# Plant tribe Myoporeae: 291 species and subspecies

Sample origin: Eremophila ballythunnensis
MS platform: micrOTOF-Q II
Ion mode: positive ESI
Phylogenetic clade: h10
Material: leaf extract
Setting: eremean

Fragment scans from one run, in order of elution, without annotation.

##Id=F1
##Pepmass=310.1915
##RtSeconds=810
#Peak m/z|rel_int
69.0686|10
79.0520|30
81.0687|79
91.0542|16
93.0696|33
95.0852|47
97.0299|11
105.0701|18
107.0864|37
109.1009|56
111.0438|16
119.0827|30
121.1007|11
123.0789|27
125.0617|9
131.0860|35
133.1014|43
135.0809|9
135.1165|76
136.1207|13
145.1008|50
147.1140|15
151.0743|44
159.0789|24
163.0823|10
171.1152|12
173.0936|55
173.1258|19
177.0905|38
187.1478|47
188.1546|9
189.1596|18
191.1076|24
215.1404|100
216.1484|10
233.1552|70

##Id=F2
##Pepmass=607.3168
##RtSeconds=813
#Peak m/z|rel_int
255.1355|100
256.1376|20
256.2131|4
315.1573|51
316.1558|15

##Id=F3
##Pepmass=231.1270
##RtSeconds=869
#Peak m/z|rel_int
67.0599|7
77.0388|8
79.0530|11
81.0332|14
81.0672|7
83.0485|100
84.0494|10
91.0529|9
93.0682|26
94.0755|6
97.0279|11
103.0563|5
105.0691|23
106.0750|8
107.0839|17
109.0965|7
119.0853|12
121.0626|7
128.0619|7
131.0842|11
132.0835|6
133.0661|7
135.0792|10
135.1124|29
149.0975|28
161.0919|6
195.1295|6

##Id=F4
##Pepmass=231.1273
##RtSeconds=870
#Peak m/z|rel_int
77.0414|6
79.0524|9
81.0304|15
81.0680|6
83.0489|100
84.0492|6
91.0548|11
93.0687|10
95.0460|5
95.0873|4
97.0299|7
103.0577|5
105.0689|23
106.0644|5
107.0856|13
109.0629|8
117.0706|5
119.0861|4
129.0655|6
133.0611|5
135.1185|11
137.0993|4
149.0931|20
153.0660|5
159.1283|4
160.1469|5
169.0966|6
170.1004|5
172.0844|5
179.0766|4
197.0954|4

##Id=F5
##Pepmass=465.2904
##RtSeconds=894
#Peak m/z|rel_int
81.0710|8
93.0673|7
95.0841|16
105.0716|10
107.0866|6
109.1010|28
119.0841|10
131.0835|10
133.1000|42
135.1141|11
139.0771|8
145.1011|11
147.1175|6
148.1226|6
151.0732|9
159.0834|9
165.0942|10
173.0940|10
173.1319|15
177.0898|53
178.0938|8
187.1484|27
188.1531|4
189.1637|15
191.1059|11
215.1423|90
216.1462|12
233.1540|100
234.1652|12

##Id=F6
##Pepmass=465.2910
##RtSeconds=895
#Peak m/z|rel_int
81.0695|9
91.0544|6
93.0681|5
95.0872|16
105.0692|11
107.0859|6
109.0998|31
119.0861|5
131.0861|14
133.1018|46
134.1064|6
135.1169|9
139.0791|7
145.1018|10
147.1164|5
151.0742|14
159.0794|13
159.1095|11
173.0954|18
173.1282|13
177.0906|56
178.0922|12
187.1469|28
189.1674|10
191.1047|14
215.1444|91
216.1458|12
233.1537|100
234.1553|11

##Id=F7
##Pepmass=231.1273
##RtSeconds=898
#Peak m/z|rel_int
67.0542|63
69.0689|18
77.0383|15
79.0546|32
81.0693|44
83.0499|22
91.0532|74
93.0696|70
95.0862|64
103.0572|9
105.0698|99
107.0500|25
107.0858|44
109.1000|85
111.0444|21
115.0521|11
116.0639|13
117.0726|28
119.0854|38
121.0624|13
121.0980|14
129.0702|24
131.0854|100
133.0989|36
135.1167|13
143.0859|14
145.1006|63
147.1145|15
159.0786|59
159.1138|16
172.0885|11
173.0936|35
173.1273|12
185.0954|11
187.1502|10
215.1443|33

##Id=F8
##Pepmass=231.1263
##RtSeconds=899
#Peak m/z|rel_int
67.0538|92
69.0690|25
77.0371|20
79.0541|35
81.0330|12
81.0690|55
83.0488|51
91.0546|65
93.0690|52
95.0853|58
103.0557|18
105.0696|100
107.0506|14
107.0858|62
109.1006|66
111.0438|32
117.0692|22
119.0847|42
121.0673|12
121.1008|17
129.0699|24
130.0770|14
131.0855|76
133.0654|17
133.1018|31
135.1163|28
143.0842|20
145.1008|51
147.1140|15
149.0954|15
157.1007|11
159.0800|61
172.0874|17
173.0961|40
173.1283|14
215.1427|21

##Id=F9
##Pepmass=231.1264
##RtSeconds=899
#Peak m/z|rel_int
65.0395|13
67.0536|64
69.0701|15
79.0537|48
81.0696|45
83.0485|63
91.0537|66
93.0708|76
95.0863|58
105.0695|100
107.0511|18
107.0856|54
109.1011|77
111.0431|13
115.0532|9
117.0711|29
119.0844|49
121.0661|15
121.0965|14
129.0732|14
130.0778|18
131.0863|82
133.0994|27
135.1150|42
143.0886|15
145.1029|50
147.0774|9
149.0963|22
157.1000|12
159.0810|58
171.0829|9
172.0894|19
173.0947|48
185.0983|9
187.1450|10
215.1410|32

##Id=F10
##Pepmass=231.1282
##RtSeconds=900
#Peak m/z|rel_int
67.0539|58
69.0706|17
77.0391|13
79.0510|26
81.0332|11
81.0697|39
83.0486|82
91.0539|39
93.0698|46
95.0860|39
97.0283|9
105.0700|100
107.0475|15
107.0853|38
109.1003|63
111.0516|13
117.0722|14
119.0869|32
121.0649|12
129.0690|14
131.0862|44
133.0624|18
133.1000|22
135.1158|23
143.0845|23
144.0940|8
145.0997|44
147.1169|12
149.0941|20
157.0993|13
159.0789|47
159.1141|11
171.0806|9
172.0888|14
173.0955|23
215.1402|17

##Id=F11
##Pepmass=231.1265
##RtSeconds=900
#Peak m/z|rel_int
67.0529|45
69.0689|13
77.0353|8
79.0545|34
81.0327|13
81.0703|28
83.0485|100
91.0556|43
93.0698|54
95.0849|29
97.0282|7
105.0699|67
107.0488|9
107.0860|36
109.1006|37
111.0461|8
115.0529|8
117.0717|14
119.0865|21
121.0963|11
129.0744|13
130.0743|7
131.0858|48
133.0642|13
133.0990|24
135.0752|10
135.1160|24
143.0840|12
145.0992|27
147.1174|9
149.0968|27
157.0997|11
159.0817|25
172.0907|8
173.0981|15
215.1440|11

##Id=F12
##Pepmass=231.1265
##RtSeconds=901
#Peak m/z|rel_int
67.0538|37
69.0692|10
77.0400|8
79.0542|21
81.0328|17
81.0684|23
83.0487|100
91.0543|39
93.0696|29
95.0864|22
97.0289|8
103.0540|7
105.0696|37
107.0489|8
107.0838|41
109.1023|21
111.0436|7
117.0681|14
119.0850|20
121.0625|9
129.0708|9
130.0773|9
131.0863|31
133.0660|12
133.0986|23
135.1158|10
143.0898|9
145.1015|26
149.0976|15
155.0782|8
157.0995|6
159.0774|27
172.0841|7
173.0934|19
187.1488|8
215.1388|13

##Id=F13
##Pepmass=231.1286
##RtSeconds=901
#Peak m/z|rel_int
67.0543|36
69.0698|18
77.0383|11
79.0539|17
81.0323|16
81.0698|38
83.0485|100
84.0500|9
91.0533|37
93.0693|50
95.0861|31
97.0285|10
105.0694|68
107.0851|39
109.1013|38
111.0445|18
117.0690|24
119.0840|19
121.1000|11
128.0603|10
129.0673|10
131.0865|46
132.0958|10
133.0638|12
133.1036|16
135.1157|19
143.0838|13
145.1002|28
147.0822|13
149.0976|29
157.1028|10
159.0797|20
159.1167|13
173.0962|22
185.0953|9
215.1423|17

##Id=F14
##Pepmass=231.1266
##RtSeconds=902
#Peak m/z|rel_int
67.0533|40
69.0320|12
69.0698|15
79.0522|20
81.0334|22
81.0713|24
83.0487|100
91.0545|46
93.0687|30
95.0472|10
95.0857|15
97.0302|11
105.0705|42
106.0784|9
107.0480|12
107.0851|39
109.1008|28
117.0683|18
119.0864|15
121.0923|9
128.0564|13
129.0730|11
131.0856|32
133.0628|15
133.1028|13
135.1167|27
143.0855|12
145.1000|26
149.0953|22
155.0848|13
159.0799|23
159.1158|13
171.0754|12
173.0948|16
173.1257|11
215.1371|20

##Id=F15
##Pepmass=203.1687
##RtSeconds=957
#Peak m/z|rel_int
67.0531|17
69.0709|7
77.0372|6
79.0537|25
81.0695|24
91.0536|46
93.0692|27
95.0844|35
105.0692|100
106.0730|5
107.0879|22
109.1012|10
117.0682|5
119.0842|46
121.1008|8
131.0853|14
133.1028|32
135.1137|7
147.1159|34
161.1350|14
175.1472|5

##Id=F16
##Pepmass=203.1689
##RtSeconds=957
#Peak m/z|rel_int
65.0383|5
67.0537|25
69.0690|15
77.0387|6
79.0551|29
81.0687|43
83.0865|8
91.0558|37
93.0718|13
95.0841|32
105.0695|100
106.0754|10
107.0843|24
109.1022|13
117.0686|10
119.0844|54
120.0877|9
121.1028|14
123.1154|6
131.0798|8
133.0997|34
134.0992|17
145.0993|23
147.1158|60
148.1213|11
159.1194|6
161.1285|16
169.1560|6
173.1284|13
175.1477|10
203.1724|9

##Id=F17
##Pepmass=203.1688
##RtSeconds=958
#Peak m/z|rel_int
67.0572|8
69.0674|11
77.0377|7
79.0531|29
81.0690|23
91.0564|28
93.0694|24
95.0840|28
105.0687|100
106.0725|12
107.0867|16
109.0995|19
117.0678|7
119.0846|57
121.1026|9
131.0881|11
133.1025|33
133.1684|5
134.1105|7
145.0997|10
146.1105|5
147.1160|53
148.1235|9
159.1173|5
160.1198|6
161.1383|17
173.1314|6
174.1397|5
175.1480|5

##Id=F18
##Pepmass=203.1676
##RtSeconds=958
#Peak m/z|rel_int
67.0538|18
69.0668|12
77.0391|7
79.0545|14
81.0696|21
91.0553|34
93.0694|13
95.0865|23
105.0698|100
107.0877|16
109.1015|13
117.0687|5
119.0861|36
121.1041|11
131.0845|6
132.0926|4
133.1003|26
134.1197|5
135.1153|6
145.1016|11
146.1095|5
147.1179|37
148.1174|4
149.1319|5
159.1164|9
161.1305|21
175.1447|9

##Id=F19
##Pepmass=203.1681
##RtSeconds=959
#Peak m/z|rel_int
67.0541|14
69.0683|5
77.0389|7
79.0533|14
81.0702|16
91.0544|41
93.0720|16
95.0504|5
95.0867|27
96.0941|5
105.0694|100
106.0790|6
107.0859|21
109.1025|25
110.1011|7
115.0556|5
119.0863|52
121.1003|17
122.1038|6
123.1134|5
131.0854|8
133.1001|36
134.1057|6
145.1034|5
147.1167|48
161.1324|17
162.1261|6

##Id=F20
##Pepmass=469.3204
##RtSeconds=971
#Peak m/z|rel_int
81.0692|4
95.0830|8
111.0451|5
123.1170|6
133.0958|5
135.0769|4
135.1144|5
145.1031|8
149.1255|4
163.1435|5
173.1285|7
187.1436|13
215.1435|9
217.1601|10
233.1508|66
234.1613|7
259.1644|5
296.2024|4
395.2628|6
451.3167|100
452.3212|36
453.3272|7

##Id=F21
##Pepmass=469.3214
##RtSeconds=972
#Peak m/z|rel_int
95.0836|6
119.0866|7
133.1066|6
135.1160|5
147.1136|4
161.0968|5
187.1472|12
215.1399|7
233.1538|65
234.1540|9
451.3179|100
452.3243|38

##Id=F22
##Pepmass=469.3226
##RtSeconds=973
#Peak m/z|rel_int
107.0935|5
133.1024|4
135.0838|5
135.1162|7
161.0934|4
163.1134|6
173.0969|4
187.1520|10
215.1396|7
217.1560|8
233.1523|76
234.1580|12
395.2530|5
451.3151|100
451.4470|6
452.3241|40
453.3195|8

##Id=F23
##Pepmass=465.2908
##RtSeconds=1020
#Peak m/z|rel_int
79.0659|5
80.0499|5
95.0875|8
109.1033|17
119.0841|5
131.0856|5
133.1025|6
174.1357|6
177.1257|5
187.1485|12
215.1470|11
219.1573|5
233.1525|100
234.1548|15
287.1960|6
299.2082|5

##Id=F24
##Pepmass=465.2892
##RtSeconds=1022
#Peak m/z|rel_int
93.0713|8
95.0841|5
105.0810|5
107.0838|6
109.1024|5
111.0435|5
119.0882|6
133.1008|8
147.1114|8
165.0881|11
173.1320|9
177.0904|5
187.1476|10
197.1047|7
199.1316|5
215.1426|5
233.1517|100
234.1551|25
287.1976|6
311.1697|6
323.2167|6
325.2071|5

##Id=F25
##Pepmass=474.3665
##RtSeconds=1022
#Peak m/z|rel_int
236.1490|100
237.1470|17
301.2170|15
456.3609|39

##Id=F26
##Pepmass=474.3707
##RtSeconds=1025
#Peak m/z|rel_int
236.1475|100
237.1568|18
323.1966|15
456.3801|26

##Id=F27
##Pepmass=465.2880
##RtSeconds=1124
#Peak m/z|rel_int
67.0532|9
79.0532|9
81.0684|14
95.0863|13
105.0686|8
107.0857|15
109.1017|9
111.0437|10
121.1006|14
125.0618|7
131.0835|7
133.1013|16
135.1190|9
147.1171|8
149.1394|10
157.0974|11
159.0769|11
159.1236|7
173.0931|15
173.1288|14
177.1037|9
179.1040|11
185.1323|11
187.1419|9
193.1183|12
199.1118|10
215.1449|18
216.1652|7
233.1541|100
234.1545|11
245.1510|7
287.2041|18
299.1929|9
391.2073|9
409.2376|9
419.2913|8

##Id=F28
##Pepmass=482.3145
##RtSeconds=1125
#Peak m/z|rel_int
95.0889|4
107.0923|6
109.1012|6
111.0449|4
121.0976|5
133.1022|8
135.1152|5
147.1165|4
165.0947|5
173.0965|5
173.1344|7
177.0916|4
188.1462|5
215.1437|11
233.1535|100
234.1537|13
273.1920|5
287.1975|9
363.2361|4
409.2350|6
465.3027|6

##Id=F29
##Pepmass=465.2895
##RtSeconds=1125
#Peak m/z|rel_int
81.0696|8
93.0675|7
95.0841|12
105.0710|6
107.0846|10
109.1014|10
111.0444|7
119.0832|9
121.1010|7
133.1005|18
135.1193|7
145.1024|10
147.1162|11
151.0742|6
159.1165|10
161.0934|6
161.1411|6
173.1277|19
177.0921|8
179.0989|7
187.1458|13
199.1347|6
201.1219|6
205.1295|6
211.1454|6
214.1595|6
215.1395|17
217.1179|14
233.1533|100
234.1533|18
285.1764|9
287.2064|17
297.2007|6
299.2039|7
419.2926|6
465.2937|6

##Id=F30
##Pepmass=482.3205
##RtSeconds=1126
#Peak m/z|rel_int
81.0731|4
95.0883|5
109.1017|4
135.1144|4
147.1184|5
159.0816|4
165.0912|4
173.1387|7
187.1545|7
215.1405|12
233.1528|100
234.1540|21
273.1859|5
287.1930|5
299.2045|6
409.2397|5
465.2999|6

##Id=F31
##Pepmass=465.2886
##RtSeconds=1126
#Peak m/z|rel_int
81.0694|11
93.0660|6
95.0849|9
95.1005|8
105.0691|8
107.0842|18
109.1033|8
111.0460|8
119.0837|13
121.0989|9
123.1222|9
133.0989|19
134.1048|8
135.1174|8
145.1017|6
147.1154|8
151.0732|7
171.1171|9
173.0945|9
173.1339|13
174.1328|5
179.1108|6
183.1178|5
187.1469|19
199.1067|7
215.1388|25
231.1306|5
233.1542|100
234.1534|19
239.1545|6
247.1576|7
287.2066|9
288.2045|5
299.1999|7
311.2009|5
363.2351|5

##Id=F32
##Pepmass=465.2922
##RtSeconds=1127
#Peak m/z|rel_int
81.0685|10
91.0542|6
93.0692|12
95.0851|11
105.0693|6
107.0829|5
109.1008|7
111.0438|10
119.0864|9
121.1044|5
131.0865|8
133.1003|17
135.1179|10
145.1012|12
147.1148|5
151.0756|5
160.1172|8
165.0918|13
173.0943|8
173.1378|6
183.1143|6
187.1210|7
187.1468|13
201.1278|5
205.1242|9
215.1453|16
217.1178|10
219.1329|5
227.1771|5
233.1535|100
234.1604|17
247.1652|5
273.1844|9
287.2024|5
299.2026|9
419.2840|6

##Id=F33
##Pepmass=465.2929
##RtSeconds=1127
#Peak m/z|rel_int
81.0709|12
93.0708|7
95.0837|6
105.0699|7
107.0852|8
109.1021|11
111.0424|6
119.0854|8
121.1019|8
123.1160|5
125.0588|5
133.1023|15
135.1164|8
139.0734|5
145.0995|6
147.1176|8
151.0828|6
159.1144|9
171.1138|4
173.1301|6
179.1052|4
183.1138|5
187.1060|8
187.1450|11
191.1160|4
197.1321|6
205.1269|7
215.1426|11
233.1536|100
234.1550|17
235.1542|5
273.1836|6
287.1982|6
299.1956|10
363.2397|7

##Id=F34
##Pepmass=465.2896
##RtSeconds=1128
#Peak m/z|rel_int
81.0690|8
93.0695|9
95.0868|12
105.0705|4
107.0859|14
109.1011|10
111.0426|13
119.0855|10
121.1033|12
133.1030|14
135.1139|8
145.0995|6
147.1194|7
151.0784|5
159.1142|11
165.0869|5
171.1135|4
173.1310|16
177.0891|8
179.1071|6
187.1436|8
188.1547|4
191.1064|5
197.1305|5
205.1229|7
215.1435|19
217.1228|7
227.1740|4
229.1551|4
231.1387|5
233.1541|100
234.1553|19
257.1447|4
273.1804|6
287.1962|4
299.1965|11

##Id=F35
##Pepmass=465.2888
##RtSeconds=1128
#Peak m/z|rel_int
81.0695|8
93.0704|5
95.0848|11
105.0697|12
107.0866|10
109.1011|11
111.0486|6
119.0871|10
121.1020|5
123.1195|7
131.0874|6
133.1043|12
135.1139|6
139.0771|4
145.1035|6
147.1160|14
151.0725|6
159.1156|9
161.1352|5
165.0887|5
173.1335|5
187.1451|9
189.1821|5
197.1348|5
205.1421|5
215.1463|14
217.1201|4
233.1523|100
234.1571|15
273.1816|8
287.2003|7
299.1972|12
363.2275|4
419.2921|6

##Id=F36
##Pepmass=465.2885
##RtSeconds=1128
#Peak m/z|rel_int
81.0694|11
91.0529|5
93.0684|6
95.0861|8
105.0680|8
107.0837|19
109.1024|6
111.0406|5
119.0847|13
121.0999|10
123.1145|6
133.0999|17
135.1178|8
145.1007|7
147.1179|12
159.1172|6
165.0921|5
171.1182|4
173.0967|7
173.1328|10
187.1086|6
187.1480|8
193.1234|6
205.1181|4
215.1443|17
233.1547|100
234.1589|13
273.1808|8
299.2005|8

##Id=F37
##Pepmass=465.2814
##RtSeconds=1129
#Peak m/z|rel_int
79.0532|6
81.0707|13
93.0723|11
95.0858|15
105.0702|17
107.0854|23
109.1017|16
111.0468|8
119.0855|19
121.1014|12
123.1165|7
133.1012|15
135.1209|8
145.0985|16
147.1143|17
151.0756|7
153.0936|8
159.1194|9
161.1267|7
165.0910|12
171.1167|6
173.1315|13
175.1440|9
177.0917|9
185.1303|7
187.1135|13
187.1456|15
193.1221|8
215.1543|11
216.1396|6
233.1543|100
234.1564|20
273.1820|14
287.1956|9
299.2017|16
419.3049|6

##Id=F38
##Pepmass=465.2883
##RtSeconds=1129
#Peak m/z|rel_int
81.0720|16
93.0721|6
95.0837|24
105.0698|9
107.0850|12
109.1009|8
111.0427|14
119.0851|15
121.1056|9
123.1140|6
133.1000|20
143.0861|6
145.1015|15
147.1165|10
151.0748|11
159.1173|11
165.0891|6
171.1172|7
173.0927|6
173.1310|15
177.0901|7
187.1120|15
187.1448|12
201.1260|6
205.1200|10
211.1477|6
215.1462|12
231.1391|7
233.1513|100
234.1549|18
245.1471|6
259.1680|9
273.1843|29
299.1993|16
419.2981|6
465.2912|8

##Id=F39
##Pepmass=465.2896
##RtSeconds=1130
#Peak m/z|rel_int
81.0699|11
93.0675|21
95.0851|35
105.0693|16
107.0837|31
109.1014|16
111.0436|23
119.0859|34
121.1037|11
131.0896|8
133.1001|41
135.1153|12
145.1003|14
147.1146|13
151.0816|11
159.1201|11
165.0910|13
173.0964|9
173.1313|9
175.1411|9
179.1041|8
185.1300|10
187.1121|14
187.1477|18
193.1151|15
199.1445|11
201.1311|14
205.1218|10
211.1545|8
215.1400|18
233.1530|100
234.1582|17
273.1864|24
299.1992|24
300.1967|8
419.2945|9

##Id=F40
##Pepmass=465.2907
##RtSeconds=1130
#Peak m/z|rel_int
81.0704|17
93.0704|18
95.0852|19
105.0720|11
107.0847|22
109.0994|18
111.0434|10
119.0863|19
121.0986|13
123.1171|9
131.0851|7
133.1018|18
139.0731|6
145.1004|16
147.1193|7
151.0762|11
157.1023|7
159.1158|15
165.0942|8
171.1149|8
173.1308|13
187.1133|9
187.1449|12
193.1246|7
197.1314|10
215.1426|13
233.1540|100
234.1550|22
245.1610|11
273.1856|30
281.1950|9
287.1889|8
299.1981|19
313.2217|7
419.2976|10
447.2830|9
